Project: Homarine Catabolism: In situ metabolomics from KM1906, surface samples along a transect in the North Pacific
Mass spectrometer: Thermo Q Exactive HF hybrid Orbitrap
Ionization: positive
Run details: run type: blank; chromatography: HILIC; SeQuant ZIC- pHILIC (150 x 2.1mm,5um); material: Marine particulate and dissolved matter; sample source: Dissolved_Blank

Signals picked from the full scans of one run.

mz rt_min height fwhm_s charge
82.053 7.54 3.2e4 117 -
62.073 7.54 2.2e4 7 -
118.154 7.56 5.5e4 10 -
420.332 7.56 2.8e4 52 -
227.306 7.57 4.4e4 13 -
142.123 7.57 4.2e4 16 -
208.127 7.57 3.9e4 12 -
285.200 7.57 3.1e4 16 -
99.092 7.57 2.7e4 38 -
193.133 7.57 2.6e4 16 -
234.133 7.57 2.2e4 20 -
103.087 7.59 7.6e4 33 -
191.139 7.59 3.7e4 12 -
355.934 7.59 2.4e4 7 -
105.045 7.60 4.1e4 13 -
107.061 7.62 3.5e4 9 -
126.055 7.62 2.9e4 6 -
125.096 7.62 2.7e4 11 -
230.916 7.62 2.6e4 17 -
355.368 7.63 4.3e4 20 -
288.289 7.63 2.4e4 46 -
66.035 7.63 2.1e4 23 -
91.030 7.65 5.8e4 29 -
155.054 7.65 4.7e4 19 -
174.055 7.65 3.8e4 20 -
436.342 7.65 3.6e4 29 -
315.301 7.65 3.4e4 16 -
125.082 7.65 3.2e4 7 -
105.069 7.65 2.6e4 7 -
157.170 7.65 2.2e4 111 -
109.065 7.65 2.2e4 7 -
243.055 7.65 2.0e4 14 -
199.084 7.66 7.1e4 23 -
384.403 7.66 2.8e4 29 -
188.128 7.66 2.4e4 19 -
208.133 7.66 2.1e4 13 -
96.079 7.66 1.9e4 12 -
111.044 7.68 6.7e4 22 -
67.042 7.68 2.9e4 25 -
98.060 7.68 1.8e4 7 -
